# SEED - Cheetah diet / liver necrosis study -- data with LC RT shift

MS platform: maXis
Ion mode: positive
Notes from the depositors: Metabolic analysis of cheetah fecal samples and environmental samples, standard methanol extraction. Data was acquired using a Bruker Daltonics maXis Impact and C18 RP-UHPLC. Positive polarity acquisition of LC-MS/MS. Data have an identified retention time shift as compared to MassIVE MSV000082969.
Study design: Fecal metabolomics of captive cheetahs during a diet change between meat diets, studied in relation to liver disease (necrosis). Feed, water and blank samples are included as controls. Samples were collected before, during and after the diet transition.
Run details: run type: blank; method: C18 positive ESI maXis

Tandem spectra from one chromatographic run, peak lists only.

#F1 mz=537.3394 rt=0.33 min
123.042;10|177.092;5|181.084;13|183.068;4|193.083;5|207.102;5|209.080;6|237.111;9|239.237;10|240.237;4|251.126;7|267.126;6|267.272;11|270.314;6|277.151;4|282.282;11|291.152;5|293.135;4|293.174;4|295.149;6|298.345;6|355.071;5|534.348;22|534.564;5|534.594;9|534.842;7|535.325;46|537.339;100

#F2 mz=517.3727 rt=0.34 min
123.044;1|193.081;1|195.102;1|197.078;1|221.115;1|235.097;1|235.128;1|251.127;1|270.317;1|271.116;1|291.161;1|298.350;1|299.066;1|455.268;1|457.326;1|461.333;1|461.360;1|472.312;1|501.394;1|514.354;2|514.383;2|515.277;2|515.356;28|515.533;1|517.372;100

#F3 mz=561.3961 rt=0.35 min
123.043;1|183.065;1|191.066;1|195.098;1|223.098;1|225.061;1|237.103;1|239.126;1|267.267;2|268.273;1|282.284;1|291.119;1|298.345;1|307.214;1|310.307;1|335.178;1|359.257;1|501.297;1|501.368;1|514.384;1|548.246;1|558.371;2|558.443;3|558.563;1|559.131;24|559.384;41|559.516;6|561.398;100

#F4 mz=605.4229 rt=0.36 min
123.040;2|137.058;1|181.083;1|185.075;1|197.079;1|211.095;1|237.109;1|251.127;1|261.148;1|267.118;1|295.158;1|307.152;1|309.165;1|347.251;1|362.203;1|431.351;1|547.392;1|548.431;1|549.407;1|602.312;1|602.407;3|602.468;9|602.543;1|603.292;2|603.410;50|603.889;1|605.423;100

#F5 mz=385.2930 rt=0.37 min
52.020;2|121.064;1|123.042;3|124.046;1|137.058;3|177.088;1|183.062;2|197.079;4|198.086;2|255.118;2|296.337;2|311.142;2|321.234;1|324.325;2|382.442;1|383.177;2|383.209;2|383.276;26|385.293;100

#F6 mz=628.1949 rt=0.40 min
73.048;13|149.045;9|167.055;8|223.064;53|224.065;12|225.044;22|267.000;12|281.052;13|285.010;36|286.010;8|297.084;6|299.062;41|300.063;10|301.061;6|303.022;6|341.019;9|355.069;100|356.071;32|357.068;19|359.029;21|360.031;8|371.101;19|372.102;5|373.094;5|429.089;8|625.314;5|625.395;6|626.424;10

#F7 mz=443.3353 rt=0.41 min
121.061;2|123.042;5|149.043;2|177.089;2|181.084;4|193.085;2|195.100;2|197.079;2|209.078;3|225.051;2|237.115;6|251.125;2|253.106;2|341.235;3|359.248;4|440.271;2|441.317;15|443.334;100

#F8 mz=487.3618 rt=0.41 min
115.960;2|123.040;2|177.088;2|181.081;2|193.085;3|209.078;2|223.097;2|224.104;2|225.076;2|237.109;2|238.112;2|239.093;2|325.124;2|329.172;2|431.342;2|484.271;3|484.325;2|484.369;4|485.346;39|487.361;100

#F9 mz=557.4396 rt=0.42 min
117.960;1|123.041;1|138.067;1|163.075;1|177.113;1|179.071;1|181.085;1|195.101;1|209.077;1|225.050;1|235.130;1|237.110;1|253.107;1|329.242;1|355.073;1|369.154;1|369.187;1|520.584;1|553.887;1|554.378;2|554.592;1|554.635;1|554.865;2|555.283;1|555.368;4|555.425;3|555.862;1|557.439;100

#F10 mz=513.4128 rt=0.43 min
99.986;1|121.061;1|123.043;1|197.076;2|205.085;1|209.078;1|235.127;1|237.107;1|253.102;1|255.122;1|270.313;1|281.099;1|281.130;1|291.158;1|369.195;1|510.269;1|510.366;1|510.478;1|510.560;8|511.185;1|511.290;2|511.340;2|511.396;3|511.564;5|513.413;100

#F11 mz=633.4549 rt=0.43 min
123.040;1|137.058;2|165.089;2|179.070;2|195.100;2|237.108;1|239.093;1|251.121;1|253.113;1|289.139;1|301.060;1|329.158;1|356.072;2|357.070;2|443.220;1|505.347;1|630.360;2|630.442;3|631.447;15|633.455;100

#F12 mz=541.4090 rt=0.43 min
115.964;4|123.041;8|123.119;4|137.061;5|163.074;5|177.090;3|181.080;4|193.084;4|207.099;3|237.113;4|249.107;3|251.129;3|253.147;4|265.103;3|265.142;3|283.266;5|301.065;3|351.201;3|497.382;3|538.348;5|538.594;100|539.258;7|539.315;7|539.343;7|539.390;4|539.423;4|539.596;35|541.410;73

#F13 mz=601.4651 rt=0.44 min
115.964;3|123.043;11|137.059;4|197.078;4|209.081;4|251.124;3|295.156;4|311.144;5|319.193;4|345.239;3|365.229;12|366.241;3|412.232;5|505.343;5|506.357;4|552.353;4|598.312;4|598.400;14|598.569;4|598.633;3|598.895;7|599.264;3|599.348;11|599.391;13|599.452;17|599.640;3|599.891;7|601.466;100

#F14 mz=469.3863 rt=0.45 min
115.965;4|121.064;3|123.042;5|179.107;5|197.080;4|237.111;7|239.088;4|242.284;9|251.177;3|270.315;7|271.326;3|279.118;4|295.156;3|351.190;3|407.235;5|466.535;76|467.229;3|467.313;4|467.370;5|467.537;70|469.387;100

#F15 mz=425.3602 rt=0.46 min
123.041;9|177.090;9|179.070;6|193.088;6|209.078;12|237.110;15|239.089;8|239.126;7|253.103;6|293.137;7|295.152;8|377.291;7|394.301;16|395.304;8|412.303;6|423.187;9|423.235;13|425.360;100

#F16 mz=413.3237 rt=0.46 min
115.963;5|121.064;5|123.044;7|123.117;5|179.067;6|191.067;6|193.086;6|209.076;11|223.095;6|225.076;6|225.112;7|239.086;6|410.434;8|410.478;13|411.201;7|411.307;12|413.323;100

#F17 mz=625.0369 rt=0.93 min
331.956;1|393.970;3|413.976;2|415.974;1|455.988;3|475.995;3|477.990;5|540.006;12|541.009;2|558.018;4|622.029;100|623.032;20

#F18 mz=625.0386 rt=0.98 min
331.952;1|393.973;2|413.977;2|415.973;2|455.989;2|475.993;2|477.990;4|540.006;11|541.010;2|558.016;4|622.029;100|623.032;19

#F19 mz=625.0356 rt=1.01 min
331.954;1|393.971;3|413.979;2|415.973;2|455.988;2|475.994;3|477.991;4|540.007;12|541.010;2|558.017;3|622.029;100|623.032;21

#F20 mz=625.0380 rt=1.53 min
331.955;1|393.970;2|413.977;2|415.974;1|455.987;2|475.995;3|477.991;4|540.006;12|541.010;2|558.017;4|622.029;100|623.032;20

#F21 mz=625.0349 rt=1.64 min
331.955;2|351.963;1|393.972;2|413.978;1|415.973;2|455.988;2|475.994;2|477.989;5|540.006;11|541.010;2|558.017;4|622.029;100|623.032;20

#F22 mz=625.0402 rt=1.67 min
331.954;1|393.971;2|413.976;2|415.973;2|455.987;2|475.994;3|477.990;5|540.006;11|541.008;2|558.017;4|622.029;100|623.032;20

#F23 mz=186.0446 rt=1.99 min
84.959;100|86.991;7|97.968;15|102.970;10|114.956;5|116.973;17|119.974;5|125.988;6|143.996;7|158.970;6

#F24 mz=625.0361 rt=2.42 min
331.955;2|393.972;2|413.977;1|415.974;2|455.987;3|475.993;3|477.990;4|540.006;12|541.010;2|558.017;4|622.029;100|623.031;20

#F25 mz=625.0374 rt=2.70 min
331.954;1|351.960;1|393.971;3|413.978;1|415.973;2|455.989;2|457.982;1|475.995;2|477.990;4|540.006;12|541.011;2|558.018;4|622.029;100|623.032;19

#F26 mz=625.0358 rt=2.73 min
331.954;1|351.961;1|393.971;2|413.979;2|415.971;2|455.988;2|475.994;2|477.990;5|540.008;11|541.012;2|558.017;4|622.029;100|623.032;19

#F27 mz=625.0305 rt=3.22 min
331.953;1|393.970;3|413.978;2|415.971;2|455.988;2|457.985;1|475.995;3|477.990;4|540.007;13|541.009;2|558.017;5|622.029;100|623.032;21

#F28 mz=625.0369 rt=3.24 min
331.955;1|351.962;1|393.972;3|413.977;2|415.973;2|455.989;3|475.993;2|477.989;4|540.007;12|541.006;1|558.019;4|622.029;100|623.032;20

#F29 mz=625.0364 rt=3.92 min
331.955;2|351.961;1|393.971;3|413.977;2|415.975;1|455.987;3|475.993;3|477.990;5|540.007;12|541.012;2|558.017;4|622.029;100|623.032;19

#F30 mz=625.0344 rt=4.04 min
331.955;2|351.959;1|393.970;3|413.977;2|415.974;2|455.989;3|475.993;2|477.989;4|540.007;12|541.010;2|558.017;4|622.029;100|623.032;19

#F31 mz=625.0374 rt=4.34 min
331.953;1|393.973;3|413.979;2|415.975;2|455.987;2|475.993;3|477.991;4|540.006;12|541.008;1|558.019;3|622.029;100|623.033;21

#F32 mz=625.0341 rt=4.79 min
289.945;1|331.953;1|351.962;1|393.970;3|413.978;2|415.972;2|455.987;3|475.994;3|477.989;4|540.006;13|541.007;2|558.016;4|622.029;100|623.031;19

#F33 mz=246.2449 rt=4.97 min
84.960;6|88.077;9|106.088;5|228.234;19|244.206;5|246.244;100

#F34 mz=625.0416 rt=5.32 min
331.954;2|393.971;3|413.977;2|415.973;2|455.988;2|475.993;2|477.989;4|540.007;11|541.010;2|558.018;4|622.029;100|623.032;20

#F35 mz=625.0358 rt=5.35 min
331.955;2|393.971;3|413.977;1|415.974;2|455.990;2|475.995;3|477.991;5|540.006;11|541.010;2|558.017;4|622.029;100|623.032;20

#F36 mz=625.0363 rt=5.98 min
331.953;2|393.972;2|413.975;2|415.974;1|455.988;2|475.994;2|477.990;5|540.007;11|541.008;2|558.016;4|622.029;100|623.032;19

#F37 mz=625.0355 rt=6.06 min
331.954;1|351.960;1|393.971;2|413.976;2|415.973;2|455.988;2|475.995;3|477.990;5|540.007;12|541.009;2|558.017;4|622.029;100|623.033;20

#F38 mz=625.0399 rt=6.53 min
331.953;1|393.970;3|413.978;2|415.975;2|455.987;2|475.991;2|477.989;4|540.007;12|541.008;2|558.018;3|622.029;100|623.032;19

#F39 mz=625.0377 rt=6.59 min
289.943;1|331.954;2|393.972;2|413.976;2|415.972;1|455.987;2|475.992;3|477.989;4|540.007;12|541.009;2|558.019;4|622.029;100|623.032;19

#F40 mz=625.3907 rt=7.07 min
331.955;2|351.960;1|393.973;3|413.978;2|415.970;2|455.988;2|475.995;3|477.990;4|478.992;1|540.006;14|541.010;3|558.017;4|622.029;100|623.032;26|625.394;2

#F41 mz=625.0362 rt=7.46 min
331.954;2|351.962;1|393.972;2|413.976;2|415.975;2|455.988;2|475.994;2|477.990;4|540.005;11|541.008;2|558.018;4|622.029;100|623.031;19

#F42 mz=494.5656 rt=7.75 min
270.318;4|298.344;2|494.567;100

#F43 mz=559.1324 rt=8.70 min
223.063;8|226.038;3|227.044;3|281.051;3|299.064;3|357.064;9|559.132;100

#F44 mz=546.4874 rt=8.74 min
57.393;6|528.479;20|546.489;100

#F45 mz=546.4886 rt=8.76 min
191.178;7|298.349;7|528.488;8|529.481;14|546.486;100

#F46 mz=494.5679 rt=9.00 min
270.309;8|363.165;4|494.567;100

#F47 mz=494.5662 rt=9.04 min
270.319;4|441.216;6|494.569;100

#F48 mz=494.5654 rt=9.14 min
270.317;11|298.352;3|494.567;100

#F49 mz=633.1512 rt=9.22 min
223.063;4|224.064;2|225.062;4|226.061;1|285.009;2|286.010;2|299.062;5|300.062;3|301.061;3|303.058;2|341.024;2|355.066;4|356.073;5|357.065;9|358.061;2|359.073;2|373.095;3|631.473;2|633.150;100

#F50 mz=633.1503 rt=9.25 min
223.068;5|285.009;3|299.066;4|300.061;4|301.061;5|355.071;5|356.071;6|357.076;9|358.064;3|633.149;100

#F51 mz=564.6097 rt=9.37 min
184.888;3|267.268;12|281.295;7|282.278;20|283.290;4|298.346;4|299.314;4|310.313;22|311.316;5|327.333;5|562.372;6|562.596;4|564.610;100
